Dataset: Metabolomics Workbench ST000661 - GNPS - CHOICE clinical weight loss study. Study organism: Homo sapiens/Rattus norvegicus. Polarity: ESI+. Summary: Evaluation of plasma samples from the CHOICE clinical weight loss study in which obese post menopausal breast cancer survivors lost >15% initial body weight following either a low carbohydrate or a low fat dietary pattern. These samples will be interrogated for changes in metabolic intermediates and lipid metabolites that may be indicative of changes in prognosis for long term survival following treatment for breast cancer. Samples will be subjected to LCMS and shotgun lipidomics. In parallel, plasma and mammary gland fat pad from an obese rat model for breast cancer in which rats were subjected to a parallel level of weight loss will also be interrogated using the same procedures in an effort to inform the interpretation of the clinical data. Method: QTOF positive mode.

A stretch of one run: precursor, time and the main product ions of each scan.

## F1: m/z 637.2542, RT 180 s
strong (>30%): 464.002 526.019 542.047 581.243
medium (5-30%): 384.953 385.952 446.972 447.969 463.000 525.015 525.179 541.050 577.090 602.085
weak (<5%): 337.026 393.087 465.978 620.097

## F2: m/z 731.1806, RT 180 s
strong (>30%): 195.036
medium (5-30%): 385.956 627.030
weak (<5%): 59.063 116.969 526.012 653.127 661.890 706.804 731.178

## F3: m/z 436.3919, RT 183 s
strong (>30%): 152.071 418.369
medium (5-30%): 124.076 326.967 342.998 359.030
weak (<5%): 140.070 328.946 335.227 341.017 361.009 377.040 383.329 390.373 400.361 401.342 419.091 419.354

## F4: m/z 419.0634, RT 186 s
strong (>30%): 326.964 342.998 386.936 403.032
medium (5-30%): 135.064 309.209 324.987 341.012 344.981 359.029 387.003 400.993 401.030 404.944
weak (<5%): 73.049 148.887 195.035 419.068

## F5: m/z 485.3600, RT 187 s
strong (>30%): 485.360
medium (5-30%): 310.217 323.227 324.228 384.254 444.272
weak (<5%): 305.281 309.209 341.237 342.239 365.246 383.245 383.289 384.288 427.005 442.878 443.269 467.351

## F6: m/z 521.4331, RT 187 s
strong (>30%): 401.344 443.353 461.362 503.374
medium (5-30%): 195.036 205.119 219.136 235.090 236.082 283.047 373.346 415.366 419.355 425.342 431.355 433.368 463.303 505.110

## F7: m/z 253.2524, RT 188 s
strong (>30%): 59.064 116.968 195.036
medium (5-30%): 134.979
weak (<5%): 88.938 92.933 114.953 152.989

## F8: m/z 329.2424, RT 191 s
strong (>30%): 329.242
medium (5-30%): 98.981 232.981 232.997 293.000
weak (<5%): 62.060

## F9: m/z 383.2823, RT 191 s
strong (>30%): 323.225
medium (5-30%): 341.238
weak (<5%): 232.984 313.186 323.191 324.222

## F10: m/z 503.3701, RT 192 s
strong (>30%): 503.373
medium (5-30%): 195.034 323.226 383.250
weak (<5%): 59.061 309.207 341.237 443.273 443.366 485.373

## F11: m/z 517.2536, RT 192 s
strong (>30%): 232.983 406.033 517.256
medium (5-30%): 135.060 323.224 344.015 405.034 422.069 482.099
weak (<5%): 148.889 254.012 343.020 362.027 389.998 415.142 421.064 457.169 482.022

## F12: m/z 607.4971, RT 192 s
strong (>30%): 547.252 547.323 607.489
medium (5-30%): 59.065 232.987 311.003 323.223 323.232 323.239 341.231 413.265
weak (<5%): 371.048

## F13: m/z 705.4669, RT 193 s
strong (>30%): 705.466
medium (5-30%): 355.069 356.071 384.953 446.971 511.372
weak (<5%): 196.037 372.110 451.013 525.013 627.258 645.241 645.327 670.161

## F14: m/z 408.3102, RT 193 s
strong (>30%): 221.177 250.178 408.312
medium (5-30%): 81.020 94.029 149.025 151.097 164.107 178.118 206.154 220.172 236.163 266.181 325.259 334.305 362.299 366.182 367.303

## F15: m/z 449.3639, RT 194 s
strong (>30%): 255.001 431.350
medium (5-30%): 116.969 161.091 195.035 223.060 321.159 366.214 389.344 408.209 429.988 431.086
weak (<5%): 209.029 413.183

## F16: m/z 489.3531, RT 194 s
strong (>30%): 489.356
medium (5-30%): 195.043 223.064 341.017 400.985 429.084 454.373 471.323 471.375 471.395
weak (<5%): 73.054 116.969

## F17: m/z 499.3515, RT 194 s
strong (>30%): 59.064 195.034 481.232 481.254 499.349
medium (5-30%): 59.072 305.299 327.046 338.194 373.972 388.920 420.988 422.949 439.142 464.380
weak (<5%): 327.011

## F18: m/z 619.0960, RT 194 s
strong (>30%): 425.001 446.963 463.003 523.039 525.008 587.034 601.018 601.077
medium (5-30%): 384.947 384.960 463.991 525.022 525.050 541.070 619.091
weak (<5%): 135.059

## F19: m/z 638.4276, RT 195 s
strong (>30%): 465.001 527.013 543.044 603.083
medium (5-30%): 197.078 386.949 390.981 447.968 448.969 464.003 510.982 525.035 526.021 526.180 542.049 582.248 589.032 621.093

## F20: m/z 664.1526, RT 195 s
strong (>30%): 664.152
medium (5-30%): 135.062 384.951 400.977 400.985 463.000 463.031 475.009 491.036 551.069 604.102 629.079
weak (<5%): 528.013 544.043 551.095 573.122 647.117 647.996

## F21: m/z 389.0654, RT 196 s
strong (>30%): 116.968 195.036
medium (5-30%): 371.054 389.064
weak (<5%): 134.979 152.989 329.008

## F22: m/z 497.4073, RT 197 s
strong (>30%): 437.257 448.133 479.346 497.406
medium (5-30%): 59.070 184.077 240.111 339.288 377.066 400.983 402.963 404.942 461.318 479.376
weak (<5%): 59.062

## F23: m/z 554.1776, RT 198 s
strong (>30%): 223.063 355.070 371.102
medium (5-30%): 207.033 267.001 281.052 297.082 537.157 554.172
weak (<5%): 73.048 225.042 265.016 285.008 341.020 369.937 429.082 445.123 519.144

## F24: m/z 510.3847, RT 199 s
strong (>30%): 184.074 349.239 492.362 510.386
medium (5-30%): 104.107 125.008 415.307
weak (<5%): 86.098

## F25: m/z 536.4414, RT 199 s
strong (>30%): 460.376 478.383 536.435
medium (5-30%): 442.364 459.321 460.352 460.384 464.245
weak (<5%): 59.064 161.091

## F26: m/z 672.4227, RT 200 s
strong (>30%): 195.036 460.378 637.180 672.432
medium (5-30%): 141.110 278.192 388.972 441.979 442.364 478.399 478.419 487.083 577.079 612.353 636.163 637.125 654.253 654.306

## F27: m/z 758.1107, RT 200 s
strong (>30%): 584.984 647.000 663.030 723.066 758.106
medium (5-30%): 197.076 259.095
weak (<5%): 135.063 355.071 584.942 585.087 602.997 645.023 646.968 741.090

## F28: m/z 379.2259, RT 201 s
strong (>30%): 149.023 243.102
medium (5-30%): 81.072 91.059 105.035 137.062 137.132 151.040 154.936 195.039 249.077 251.079 251.113 257.008 308.155 361.331 361.357
weak (<5%): 149.050

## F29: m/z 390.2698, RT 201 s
strong (>30%): 116.969 195.035 196.039 349.240 372.058
medium (5-30%): 117.971 134.979 135.981 367.252
weak (<5%): 114.951 152.988 153.992 196.126 279.165 311.999 330.024 371.063 390.274

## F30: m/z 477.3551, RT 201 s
strong (>30%): 161.095 169.049 415.365 417.333
medium (5-30%): 121.108 125.057 153.052 153.065 162.104 177.132 195.037 209.122 417.361 435.341 435.384 459.312 459.342 459.366
